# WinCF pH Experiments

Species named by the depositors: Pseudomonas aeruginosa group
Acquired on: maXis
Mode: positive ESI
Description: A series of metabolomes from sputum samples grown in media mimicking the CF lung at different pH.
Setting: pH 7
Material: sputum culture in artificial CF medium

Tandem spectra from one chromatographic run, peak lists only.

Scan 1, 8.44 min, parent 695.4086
111.0426 / 24
138.0542 / 32
163.0585 / 22
168.0634 / 35
184.0700 / 31
186.0752 / 26
204.0844 / 100
206.0832 / 19
240.2760 / 17
363.2216 / 17
366.1381 / 45
518.4824 / 28
519.4888 / 24
520.4950 / 26
536.4977 / 63
551.5109 / 20
653.2805 / 21
693.5555 / 21

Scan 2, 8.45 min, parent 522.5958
103.1389 / 5
117.0883 / 6
169.1943 / 6
177.1141 / 6
184.0724 / 6
241.1056 / 5
256.2603 / 5
257.2679 / 6
259.1446 / 5
270.2791 / 5
270.3183 / 7
362.1579 / 6
425.3926 / 6
495.3394 / 6
497.5451 / 7
506.5357 / 5
520.5794 / 6
522.5978 / 100

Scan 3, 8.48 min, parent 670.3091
135.1148 / 5
225.2213 / 5
311.2568 / 5
329.0962 / 10
355.3510 / 6
385.1579 / 15
386.1611 / 6
541.1651 / 14
542.1654 / 7
597.2205 / 60
597.2922 / 8
598.2244 / 22
599.2328 / 6
653.2820 / 100
654.2826 / 48
655.2811 / 17
656.2891 / 7
668.5481 / 5

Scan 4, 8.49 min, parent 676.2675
121.0999 / 16
184.0760 / 31
207.9991 / 14
219.9722 / 15
252.2695 / 13
281.2643 / 13
304.1337 / 14
310.8469 / 13
362.3094 / 15
365.1945 / 13
393.0767 / 15
407.1404 / 45
408.1396 / 17
408.2032 / 14
427.1411 / 15
600.2127 / 14
629.2242 / 13
676.2714 / 100

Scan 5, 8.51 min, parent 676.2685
98.1027 / 21
133.0984 / 23
165.1084 / 23
184.0719 / 100
184.0941 / 22
233.2265 / 24
274.0867 / 23
311.2588 / 24
312.2550 / 24
326.2695 / 24
407.1389 / 76
407.2039 / 22
408.1438 / 28
425.1740 / 22
448.4133 / 24
600.2422 / 26
655.2849 / 32
676.2634 / 74

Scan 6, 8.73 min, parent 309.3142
82.9661 / 59
95.0861 / 56
96.0869 / 88
109.1016 / 72
123.1150 / 100
127.0946 / 66
128.1118 / 87
130.1174 / 72
130.1378 / 88
132.0862 / 56
146.0959 / 85
158.1521 / 76
170.9695 / 85
233.2195 / 80
239.1581 / 61
270.2814 / 57
278.1615 / 71
292.0730 / 57

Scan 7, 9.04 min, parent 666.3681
146.0438 / 16
215.1446 / 17
223.0506 / 20
243.1732 / 16
245.2192 / 18
271.2047 / 44
279.1155 / 26
335.1795 / 58
336.1792 / 19
509.1849 / 50
510.1915 / 20
523.4725 / 49
565.2490 / 23
566.2505 / 18
567.2555 / 20
621.3110 / 100
622.3106 / 55
622.3726 / 17

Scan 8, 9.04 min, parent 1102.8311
295.1432 / 3
344.7928 / 3
480.1206 / 3
480.3398 / 4
480.4230 / 4
480.5131 / 59
481.5205 / 29
482.1088 / 3
482.3793 / 4
482.5308 / 100
483.5328 / 34
483.6630 / 3
484.4959 / 3
484.5336 / 9
487.3474 / 3
621.3172 / 14
622.3148 / 6
783.5687 / 5

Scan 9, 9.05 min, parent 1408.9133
165.1148 / 11
165.1416 / 13
184.0755 / 26
643.5965 / 10
782.5859 / 14
783.2393 / 11
783.5723 / 14
784.5833 / 16
785.5313 / 21
785.5872 / 28
786.6025 / 100
787.4116 / 16
787.6058 / 35
787.6510 / 15
787.6660 / 38
788.6199 / 53
789.6146 / 29
790.6236 / 28

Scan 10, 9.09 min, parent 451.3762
105.0962 / 48
111.0574 / 43
112.0841 / 45
123.1155 / 45
137.0953 / 56
137.1279 / 45
156.1779 / 41
195.0126 / 45
198.2226 / 88
226.2542 / 100
242.0883 / 46
254.2867 / 74
282.3134 / 56
307.1607 / 55
324.3145 / 46
348.3563 / 44
391.2543 / 43
451.3793 / 51

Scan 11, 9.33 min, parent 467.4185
135.1167 / 14
195.1229 / 18
226.2540 / 15
240.2651 / 33
244.2634 / 15
254.1317 / 17
254.2807 / 15
268.2950 / 19
322.3447 / 100
323.3503 / 42
324.3517 / 30
326.3048 / 87
327.3076 / 38
347.2466 / 23
368.3505 / 30
369.3593 / 15
423.3613 / 22
425.3653 / 36

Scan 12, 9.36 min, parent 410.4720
119.0865 / 6
123.1157 / 6
135.0758 / 6
149.1373 / 7
171.0121 / 6
184.0727 / 16
186.2215 / 7
263.1799 / 8
264.2128 / 6
264.2748 / 12
301.8851 / 8
338.3421 / 7
353.3721 / 8
353.7683 / 6
402.7961 / 6
405.9379 / 7
408.4810 / 6
410.4719 / 100

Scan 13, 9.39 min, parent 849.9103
184.0721 / 60
185.0740 / 21
247.1686 / 5
286.0607 / 5
494.4648 / 5
494.5684 / 59
495.5729 / 30
496.5528 / 6
496.5802 / 17
508.5826 / 8
509.5842 / 5
510.3347 / 5
510.5612 / 100
511.5606 / 29
512.5675 / 19
573.5041 / 5
662.6208 / 6
722.8134 / 5

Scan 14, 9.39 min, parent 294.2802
85.9440 / 5
106.0644 / 3
107.9252 / 4
109.0826 / 8
110.0637 / 17
124.1234 / 7
152.1478 / 5
158.9627 / 5
171.1134 / 10
179.1040 / 8
180.1366 / 6
191.1404 / 4
214.1127 / 5
221.1504 / 8
238.1214 / 6
254.1392 / 6
266.1582 / 5
294.2777 / 100

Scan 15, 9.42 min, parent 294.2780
97.0533 / 9
98.0554 / 8
105.0757 / 11
110.0573 / 7
111.1138 / 8
124.0722 / 10
140.0574 / 7
166.1212 / 12
167.0987 / 8
172.0831 / 9
175.0829 / 12
191.0850 / 9
193.1045 / 8
213.1216 / 8
236.1984 / 10
256.1199 / 7
273.2380 / 12
294.2816 / 100

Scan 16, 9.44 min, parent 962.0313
177.1136 / 11
187.0912 / 9
259.1663 / 10
277.2077 / 11
293.3212 / 15
339.3174 / 10
419.2720 / 10
436.9275 / 10
447.4020 / 9
480.3843 / 9
480.5117 / 88
481.5169 / 33
482.5280 / 100
483.5278 / 52
494.5702 / 14
511.5623 / 10
533.5458 / 9
666.4968 / 10

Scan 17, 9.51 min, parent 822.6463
104.1064 / 6
132.0755 / 7
184.0739 / 100
185.0764 / 15
186.0795 / 10
338.3448 / 7
366.3434 / 6
434.3618 / 7
470.4360 / 7
480.5193 / 7
482.5280 / 14
483.5441 / 10
494.5711 / 7
508.5739 / 8
548.4825 / 7
665.5156 / 6
762.5985 / 9
822.6558 / 13

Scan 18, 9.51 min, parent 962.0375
184.1026 / 11
199.1008 / 12
411.4839 / 11
437.2915 / 12
452.4811 / 11
480.5184 / 65
481.5172 / 25
482.5308 / 100
483.5326 / 50
484.5423 / 17
494.5665 / 23
498.6644 / 12
510.5867 / 11
538.5919 / 22
556.4486 / 11
638.6498 / 13
653.1790 / 12
706.5270 / 11

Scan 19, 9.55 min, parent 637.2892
147.1234 / 20
189.1637 / 12
223.0479 / 17
235.2815 / 11
244.1150 / 12
271.2066 / 15
279.1115 / 22
313.0967 / 20
393.0764 / 15
403.7292 / 12
426.4016 / 16
449.1327 / 23
450.1383 / 25
461.1979 / 13
510.5627 / 12
525.1545 / 12
548.9186 / 14
637.2864 / 100

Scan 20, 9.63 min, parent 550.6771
123.0577 / 11
123.1304 / 11
270.3394 / 11
278.2646 / 13
282.3402 / 19
284.3193 / 11
286.3317 / 11
363.2010 / 26
364.2023 / 18
365.2195 / 12
389.3748 / 12
419.2697 / 14
421.2653 / 12
433.4039 / 13
491.3682 / 11
492.5930 / 31
497.3234 / 25
550.6744 / 100

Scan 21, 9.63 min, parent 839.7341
100.9589 / 12
164.0258 / 10
184.0893 / 100
185.0903 / 9
186.1328 / 11
247.1862 / 9
394.3724 / 9
403.2767 / 10
482.5697 / 13
483.5722 / 17
494.5992 / 23
510.6181 / 9
577.5644 / 12
654.6055 / 9
782.6336 / 10
783.6255 / 11
835.7294 / 10
839.7345 / 19

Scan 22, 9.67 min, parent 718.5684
184.0798 / 100
185.0867 / 12
211.2165 / 7
221.2744 / 9
264.2814 / 19
286.3189 / 7
313.2955 / 9
317.0798 / 7
410.4896 / 9
494.5814 / 15
506.5161 / 9
518.5129 / 9
520.5212 / 10
537.5255 / 8
575.5234 / 13
577.5436 / 27
578.5432 / 13
579.5478 / 8

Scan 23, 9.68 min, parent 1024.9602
117.0974 / 6
166.1022 / 6
168.0526 / 5
173.0811 / 5
482.5355 / 6
494.2809 / 5
494.5869 / 100
495.5885 / 30
496.5678 / 5
496.5941 / 14
520.5315 / 7
522.5471 / 6
525.6005 / 6
540.5571 / 11
544.5628 / 6
737.5164 / 5
780.5801 / 7
783.6227 / 5

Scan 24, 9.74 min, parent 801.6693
184.0732 / 100
185.0759 / 7
264.2658 / 11
356.3526 / 4
410.4721 / 5
494.5621 / 7
495.5673 / 8
590.5771 / 4
602.5815 / 14
603.5873 / 4
620.5986 / 14
621.4759 / 3
621.6031 / 3
659.6035 / 3
660.6000 / 3
738.5461 / 4
784.7186 / 3
799.5267 / 4

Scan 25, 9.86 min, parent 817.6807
184.0735 / 100
185.0759 / 11
186.0827 / 2
215.1466 / 2
286.2859 / 2
390.3195 / 2
483.7865 / 2
494.5663 / 10
508.5834 / 2
536.5737 / 2
538.5920 / 5
760.5880 / 3
815.8110 / 3
817.6898 / 2

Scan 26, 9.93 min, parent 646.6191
124.0855 / 10
133.0886 / 10
135.1191 / 18
252.2691 / 14
256.2608 / 10
262.2537 / 16
263.2530 / 18
264.2682 / 100
265.2693 / 12
277.2141 / 18
279.1920 / 9
282.2809 / 9
299.3109 / 9
313.2778 / 9
351.2458 / 16
353.2641 / 8
415.3803 / 9
644.5903 / 12

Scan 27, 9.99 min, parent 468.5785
109.1142 / 25
135.1342 / 29
157.1800 / 27
167.1349 / 26
218.2665 / 26
226.2808 / 36
230.2840 / 42
240.3002 / 63
244.2997 / 25
254.3183 / 100
268.3365 / 34
272.3301 / 26
286.3504 / 24
304.3250 / 26
305.1995 / 25
424.4323 / 24
429.3997 / 39
436.4038 / 26

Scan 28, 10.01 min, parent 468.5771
133.1013 / 33
178.1445 / 31
179.2127 / 31
185.1612 / 34
226.2828 / 55
227.2847 / 46
240.2998 / 100
241.2087 / 32
254.3172 / 75
268.3340 / 41
273.2548 / 32
333.3516 / 35
377.4049 / 35
429.3751 / 36
433.3667 / 31
433.4577 / 37
466.3104 / 34
466.6632 / 33

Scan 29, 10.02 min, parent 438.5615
121.1217 / 74
136.8459 / 83
144.1378 / 83
154.1038 / 72
177.1841 / 79
179.2047 / 74
191.0913 / 74
191.2178 / 86
200.2308 / 78
244.2967 / 100
254.2962 / 86
266.3164 / 87
268.3332 / 73
286.3463 / 90
384.4430 / 72
391.3926 / 74
395.3590 / 87
436.4469 / 96

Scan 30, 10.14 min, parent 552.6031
226.2606 / 23
240.2662 / 27
254.2824 / 29
256.2654 / 25
264.2697 / 40
268.2985 / 38
270.2802 / 24
270.3124 / 21
282.3134 / 73
284.2992 / 27
286.3076 / 37
492.5442 / 24
510.5593 / 24
511.5587 / 25
513.4031 / 23
532.5336 / 21
534.5561 / 25
550.6266 / 100

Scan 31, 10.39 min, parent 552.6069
226.2527 / 19
254.2839 / 65
256.2640 / 20
266.2919 / 16
268.3007 / 26
270.3154 / 19
282.3165 / 76
283.3180 / 23
284.2953 / 26
286.3070 / 16
492.5493 / 79
493.5597 / 15
495.5702 / 20
506.5783 / 17
510.5656 / 35
511.5679 / 15
550.6284 / 100
552.6137 / 36

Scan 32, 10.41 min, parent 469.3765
119.0860 / 38
124.1140 / 41
145.1016 / 50
177.1639 / 39
227.2524 / 64
240.2674 / 50
254.2876 / 44
270.1542 / 41
287.1760 / 61
358.3125 / 39
384.3790 / 37
404.9274 / 39
449.4562 / 38
450.5008 / 49
466.5279 / 97
467.4993 / 52
467.5428 / 87
469.3727 / 100

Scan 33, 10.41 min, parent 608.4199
198.2189 / 12
268.2993 / 11
282.3167 / 32
283.3166 / 18
284.2965 / 20
335.3744 / 10
454.5036 / 9
482.5347 / 11
492.5467 / 10
510.5537 / 9
520.5711 / 14
521.5851 / 10
605.5925 / 8
605.6847 / 9
606.4760 / 9
606.5724 / 12
606.6884 / 26
608.4195 / 100

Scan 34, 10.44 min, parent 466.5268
97.1044 / 16
127.1076 / 15
135.0030 / 15
198.2154 / 15
200.1993 / 15
226.2517 / 21
228.2294 / 16
229.2349 / 16
254.2813 / 40
268.2985 / 17
282.3086 / 15
287.1784 / 16
339.8525 / 16
446.4681 / 15
450.5069 / 23
464.3421 / 15
464.5164 / 92
466.5311 / 100

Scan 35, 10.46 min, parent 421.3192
95.0648 / 6
97.1008 / 6
124.0896 / 13
141.1294 / 6
148.9351 / 7
149.0194 / 7
169.0748 / 6
172.2037 / 7
182.0882 / 7
211.0822 / 9
268.8031 / 6
303.2042 / 6
377.9367 / 6
386.7128 / 8
398.9017 / 6
401.3680 / 6
404.3979 / 8
421.3214 / 100

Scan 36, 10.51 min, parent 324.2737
107.0683 / 10
111.0936 / 9
113.0316 / 20
113.0696 / 9
125.0248 / 10
125.8284 / 16
126.0394 / 10
127.0428 / 10
149.0239 / 9
163.9848 / 9
168.0829 / 8
243.1486 / 8
267.1364 / 12
286.3224 / 8
312.2206 / 8
322.3005 / 8
322.3254 / 8
324.2721 / 100

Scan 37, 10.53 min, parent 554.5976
111.1325 / 3
239.1669 / 3
252.3059 / 33
253.3122 / 5
264.3076 / 100
265.3112 / 19
270.3209 / 4
272.2975 / 6
282.3211 / 22
283.3276 / 4
298.3626 / 3
300.3340 / 3
311.3417 / 4
506.5674 / 3
520.6594 / 3
536.6481 / 3
551.7209 / 4
552.6926 / 6

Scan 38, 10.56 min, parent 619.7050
96.1148 / 15
109.1345 / 14
121.1374 / 15
131.1232 / 12
133.1503 / 15
156.1556 / 13
184.1846 / 13
207.2309 / 11
243.2758 / 12
263.3065 / 12
280.3422 / 13
332.3836 / 12
339.3902 / 11
365.3372 / 12
449.4517 / 11
541.7498 / 11
617.6791 / 14
619.7059 / 100

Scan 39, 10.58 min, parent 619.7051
99.0705 / 9
151.1923 / 9
187.2271 / 7
313.3738 / 10
328.8952 / 8
335.2751 / 11
340.3358 / 9
341.4076 / 17
345.3790 / 9
407.4812 / 9
439.6766 / 8
486.5786 / 13
490.3837 / 9
542.6572 / 9
571.6602 / 13
577.6603 / 8
602.7645 / 9
619.7022 / 100

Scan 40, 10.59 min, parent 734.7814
117.1219 / 11
125.0332 / 10
164.0563 / 7
184.1266 / 100
185.1298 / 14
353.4243 / 9
367.2473 / 6
435.3727 / 8
496.4913 / 8
518.7018 / 7
591.6729 / 8
591.7357 / 7
592.7130 / 6
593.7105 / 7
597.6602 / 7
619.6890 / 8
620.7128 / 7
733.0294 / 7

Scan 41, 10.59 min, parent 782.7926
120.9982 / 14
132.1405 / 12
183.9689 / 14
184.1251 / 100
185.1246 / 16
186.1324 / 19
277.3113 / 21
287.2885 / 13
497.4752 / 15
528.5417 / 14
577.6747 / 17
578.6929 / 13
599.6780 / 14
683.7870 / 13
720.6696 / 12
723.7101 / 13
724.6965 / 16
782.7974 / 28

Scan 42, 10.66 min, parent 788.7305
124.1038 / 8
164.0310 / 7
184.1001 / 100
184.1453 / 5
185.1026 / 16
324.3726 / 5
328.1932 / 4
508.6518 / 6
510.7366 / 4
522.6760 / 14
523.6784 / 5
524.5446 / 4
574.5637 / 4
606.6149 / 5
647.5951 / 9
786.7101 / 5
786.7543 / 10
788.7278 / 6

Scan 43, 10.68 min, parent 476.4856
99.0809 / 14
118.0869 / 14
141.1285 / 14
149.0238 / 15
153.1062 / 15
166.0965 / 13
196.1783 / 13
200.2024 / 14
228.2336 / 14
256.2624 / 15
258.3243 / 15
268.3006 / 13
407.3784 / 17
429.2823 / 14
473.4342 / 17
473.4959 / 31
474.4910 / 18
476.4828 / 100

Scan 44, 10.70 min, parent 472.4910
109.1037 / 9
114.0906 / 7
119.0956 / 8
123.0808 / 7
161.1320 / 8
200.0673 / 7
233.1637 / 7
241.2704 / 8
274.3183 / 9
310.3134 / 10
321.2802 / 8
347.3308 / 9
358.3077 / 7
469.3253 / 7
469.5226 / 10
470.4742 / 13
470.5685 / 8
472.4887 / 100

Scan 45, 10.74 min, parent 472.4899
111.0639 / 6
136.1245 / 6
165.1266 / 7
173.9229 / 9
184.1728 / 6
191.1159 / 6
225.1593 / 6
228.2450 / 8
230.2434 / 7
252.2765 / 6
288.1791 / 7
339.3963 / 5
355.7080 / 7
362.3331 / 7
413.3369 / 7
451.5058 / 6
469.5247 / 10
472.4893 / 100

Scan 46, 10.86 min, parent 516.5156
105.0725 / 8
165.1664 / 10
230.0877 / 8
255.2935 / 8
258.1269 / 9
262.2213 / 9
289.3209 / 10
308.1914 / 9
414.1151 / 8
417.3941 / 10
475.5005 / 9
499.9061 / 10
513.3868 / 9
513.5804 / 25
514.3602 / 9
514.4188 / 8
514.5411 / 100
516.5189 / 23

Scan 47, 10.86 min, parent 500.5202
109.1008 / 14
125.0627 / 18
137.1055 / 15
163.1207 / 13
207.1358 / 14
239.2376 / 15
242.1148 / 15
243.2946 / 15
259.2827 / 16
321.2953 / 14
384.3830 / 13
453.3506 / 14
479.5406 / 23
497.5506 / 31
498.3960 / 16
498.5056 / 18
498.5643 / 21
500.5214 / 100

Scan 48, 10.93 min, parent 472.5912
105.0885 / 7
107.1095 / 5
125.1135 / 7
137.1614 / 13
168.1442 / 6
192.1837 / 5
245.3097 / 7
258.1908 / 7
259.3260 / 6
273.3109 / 5
301.2874 / 6
348.8069 / 8
405.4731 / 7
408.6577 / 6
411.4112 / 6
427.3944 / 6
470.0760 / 6
470.4801 / 100

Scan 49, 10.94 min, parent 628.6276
97.1205 / 8
125.1580 / 7
151.1183 / 8
185.1823 / 7
253.2727 / 9
263.2497 / 8
264.3278 / 8
267.3328 / 7
276.2669 / 10
369.6871 / 7
560.6230 / 100
560.7254 / 7
560.9443 / 10
561.6261 / 55
562.6207 / 18
589.6607 / 8
594.6359 / 7
626.7971 / 13

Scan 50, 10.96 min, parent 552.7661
155.1527 / 18
283.3367 / 15
311.3845 / 26
396.8603 / 17
401.4360 / 13
464.6592 / 21
466.6688 / 13
483.6687 / 30
492.6955 / 67
493.7004 / 40
494.6710 / 14
508.7084 / 16
511.7191 / 14
532.7016 / 35
534.7202 / 15
537.6771 / 13
550.7064 / 14
550.7918 / 100

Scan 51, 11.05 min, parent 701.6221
136.0493 / 12
163.0469 / 10
164.1072 / 10
166.1460 / 19
181.1913 / 12
184.1289 / 100
207.1806 / 15
210.1722 / 11
435.3876 / 11
440.5050 / 12
508.7513 / 11
605.7304 / 10
640.6969 / 12
685.6413 / 13
686.6431 / 15
698.7597 / 10
699.8047 / 21
701.6243 / 71

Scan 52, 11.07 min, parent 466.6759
105.0038 / 4
126.1047 / 4
138.1586 / 4
141.1776 / 3
172.2176 / 3
181.1168 / 4
197.1181 / 5
247.1997 / 4
278.2572 / 5
287.2529 / 3
304.3233 / 3
324.2913 / 4
348.6886 / 4
352.0601 / 4
380.0000 / 4
464.4439 / 3
464.6585 / 32
466.6770 / 100

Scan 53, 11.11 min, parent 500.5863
109.0848 / 8
111.0976 / 7
132.1138 / 7
135.1401 / 10
155.0980 / 13
203.2044 / 8
247.0456 / 8
255.1566 / 8
261.1487 / 8
264.0415 / 8
264.3080 / 22
265.3093 / 7
268.3324 / 14
270.3061 / 8
305.2751 / 8
457.4519 / 8
498.6050 / 22
500.5892 / 100

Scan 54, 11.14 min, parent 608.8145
95.1094 / 25
133.1167 / 41
175.0542 / 40
255.7461 / 29
264.3289 / 70
270.3345 / 25
318.3447 / 26
355.1459 / 34
356.1454 / 26
483.6541 / 28
492.6678 / 25
520.7084 / 100
522.7199 / 58
538.7221 / 33
546.7292 / 27
605.7142 / 48
606.8267 / 68
608.8127 / 85

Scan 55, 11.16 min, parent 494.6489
60.9448 / 35
123.1367 / 34
139.1609 / 40
147.1447 / 39
155.1385 / 33
226.2847 / 41
228.2691 / 39
242.2866 / 46
243.3037 / 35
256.3092 / 48
258.3237 / 55
270.3269 / 100
350.4340 / 39
392.4470 / 40
441.2074 / 35
472.4713 / 37
476.5624 / 41
476.8718 / 36

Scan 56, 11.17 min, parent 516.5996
97.0827 / 16
99.0077 / 14
166.1140 / 19
239.2709 / 15
248.1714 / 15
252.3105 / 14
264.3142 / 55
267.1808 / 16
282.3217 / 20
313.2323 / 17
430.2524 / 17
468.0827 / 14
471.3960 / 15
478.5359 / 19
513.6095 / 16
513.6564 / 65
514.6196 / 100
516.5974 / 35

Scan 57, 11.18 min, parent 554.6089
226.2806 / 32
254.3108 / 63
255.3144 / 22
270.3061 / 90
282.3461 / 100
283.2905 / 23
283.3488 / 35
284.2916 / 26
298.3398 / 33
311.3243 / 69
312.3325 / 25
464.5645 / 25
466.5723 / 18
493.6030 / 26
534.6221 / 36
535.6171 / 21
552.6618 / 36
554.6075 / 92

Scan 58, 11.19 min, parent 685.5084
132.1163 / 18
145.1209 / 11
158.1354 / 11
166.1139 / 12
239.2637 / 12
263.1583 / 15
286.3437 / 15
349.2764 / 13
404.3347 / 11
405.3667 / 12
520.6413 / 11
547.4352 / 13
555.5674 / 10
560.5568 / 14
561.5670 / 11
652.6711 / 12
683.6761 / 16
685.5082 / 100

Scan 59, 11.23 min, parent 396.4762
110.1176 / 12
112.1301 / 22
126.1488 / 13
130.1392 / 21
142.1781 / 13
192.1109 / 10
198.2484 / 14
258.3177 / 15
282.3550 / 16
284.3351 / 33
298.3531 / 32
308.3745 / 18
326.3876 / 18
336.4062 / 19
352.4053 / 12
352.7450 / 14
394.4057 / 16
396.4764 / 100

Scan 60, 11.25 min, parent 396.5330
109.1342 / 64
110.1271 / 63
111.1476 / 75
112.1485 / 85
116.1413 / 89
121.1357 / 100
123.1262 / 57
125.1174 / 81
127.1110 / 56
138.1651 / 85
140.1845 / 67
144.1835 / 77
172.1803 / 71
177.2108 / 69
241.2175 / 69
269.1349 / 67
285.2593 / 57
361.7050 / 72

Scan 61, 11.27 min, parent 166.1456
66.9566 / 9
67.9346 / 9
68.9923 / 9
94.0062 / 13
95.0875 / 12
96.0932 / 9
104.0857 / 10
107.0913 / 10
116.0896 / 8
121.1057 / 9
122.1075 / 8
123.1156 / 10
123.1467 / 10
124.1226 / 100
125.1279 / 25
135.1053 / 8
151.0704 / 7
166.1463 / 9

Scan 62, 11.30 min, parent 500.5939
94.0913 / 8
109.1152 / 5
151.0980 / 5
174.1265 / 5
265.3125 / 5
293.2941 / 5
308.3709 / 5
344.3786 / 5
369.4150 / 5
399.3714 / 5
448.3238 / 5
457.4702 / 5
459.2449 / 5
467.4651 / 5
497.4327 / 6
498.4264 / 5
498.5945 / 6
500.5951 / 100

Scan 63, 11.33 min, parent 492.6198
97.1149 / 39
161.1605 / 37
165.1827 / 35
200.2335 / 65
205.2224 / 44
224.1357 / 37
254.3174 / 70
266.3201 / 38
268.3347 / 43
277.8273 / 51
282.3551 / 37
318.3661 / 46
333.3979 / 40
375.3409 / 41
394.2484 / 44
447.8115 / 38
478.5655 / 38
490.5698 / 100

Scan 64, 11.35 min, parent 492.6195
123.1083 / 40
123.1392 / 52
124.1050 / 41
225.2496 / 36
228.2610 / 82
240.2971 / 100
252.2918 / 47
268.3005 / 40
268.3350 / 44
284.3255 / 39
337.3689 / 44
415.4286 / 38
435.9802 / 40
451.4101 / 39
452.8134 / 43
476.0703 / 42
486.7213 / 49
489.5915 / 52

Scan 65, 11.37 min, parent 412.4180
113.1530 / 5
119.1063 / 6
137.1569 / 6
145.1053 / 4
146.1147 / 4
154.8468 / 5
158.1494 / 8
158.1747 / 9
165.1526 / 6
225.1167 / 6
250.9217 / 5
275.2365 / 5
277.2751 / 5
307.2049 / 5
312.2428 / 5
313.2412 / 6
410.4954 / 34
412.4175 / 100

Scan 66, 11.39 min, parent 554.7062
107.1185 / 15
283.3433 / 26
311.3828 / 100
312.3873 / 16
464.6543 / 40
482.6636 / 23
492.6848 / 14
493.6906 / 28
510.7088 / 17
511.7220 / 17
520.7293 / 16
534.7141 / 43
535.7141 / 15
551.7485 / 20
551.7938 / 22
552.7172 / 25
552.7662 / 24
554.7103 / 72

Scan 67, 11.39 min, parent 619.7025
118.1434 / 14
121.0939 / 15
121.1399 / 18
124.1258 / 13
132.1445 / 16
133.1232 / 25
171.1901 / 16
177.1668 / 19
239.2183 / 23
240.2215 / 39
341.4148 / 14
503.5485 / 13
511.7126 / 14
616.7639 / 36
617.7100 / 16
617.7573 / 18
617.8253 / 15
619.7065 / 100

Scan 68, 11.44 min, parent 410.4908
125.0874 / 9
138.9258 / 12
145.0822 / 11
158.1757 / 94
159.1776 / 23
172.1941 / 16
184.1969 / 10
186.2103 / 22
198.1744 / 10
199.8570 / 10
214.2545 / 10
215.1808 / 14
229.2341 / 12
242.2722 / 9
298.3501 / 10
313.2011 / 9
336.3202 / 12
410.4921 / 100

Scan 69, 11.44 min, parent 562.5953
95.1030 / 9
151.1202 / 8
151.1667 / 7
257.2946 / 8
282.3182 / 10
282.3531 / 9
284.3352 / 32
286.3431 / 22
333.3809 / 8
347.7018 / 9
433.3878 / 8
503.3488 / 7
508.5446 / 8
543.6396 / 8
544.6354 / 12
560.5749 / 22
560.6606 / 11
562.5946 / 100

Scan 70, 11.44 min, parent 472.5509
113.1116 / 6
116.0877 / 8
137.1159 / 5
148.0713 / 7
165.1329 / 5
175.0696 / 4
210.2550 / 5
252.2685 / 5
255.3214 / 5
271.1953 / 5
276.2701 / 5
280.3459 / 4
333.1886 / 4
359.4085 / 4
389.4251 / 6
470.4503 / 7
470.5366 / 7
472.5515 / 100

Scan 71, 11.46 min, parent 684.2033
207.0301 / 29
222.0831 / 23
225.0430 / 35
226.0419 / 26
239.0939 / 45
240.0894 / 22
264.2659 / 31
355.0699 / 100
356.0722 / 57
359.0292 / 63
360.0275 / 25
362.0211 / 22
429.0882 / 68
430.0875 / 22
431.0869 / 37
615.5018 / 33
616.4980 / 31
620.5649 / 23

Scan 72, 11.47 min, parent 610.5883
250.2486 / 33
254.2802 / 21
264.2672 / 56
265.2742 / 26
282.2810 / 25
282.3145 / 100
283.3195 / 51
284.2918 / 23
313.2708 / 37
314.2773 / 21
337.2761 / 40
520.5855 / 33
538.5847 / 21
575.4967 / 19
576.5038 / 20
607.5545 / 21
608.5648 / 19
608.6547 / 35

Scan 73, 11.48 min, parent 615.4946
124.0878 / 18
125.0835 / 8
221.1372 / 8
230.0307 / 10
239.2378 / 8
247.2016 / 8
264.2722 / 9
270.3023 / 8
313.2797 / 10
341.3002 / 17
574.5131 / 10
575.5320 / 9
577.5303 / 8
579.5324 / 16
612.5652 / 21
612.6526 / 12
613.6523 / 13
615.4942 / 100

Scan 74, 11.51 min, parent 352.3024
112.9249 / 7
113.0305 / 6
114.0302 / 4
119.0837 / 5
127.0439 / 6
148.9788 / 5
150.0433 / 6
179.1031 / 4
184.1069 / 4
189.1140 / 7
216.1788 / 4
232.1037 / 5
250.1200 / 4
254.0080 / 4
284.0471 / 4
349.2718 / 7
350.1900 / 3
352.3034 / 100
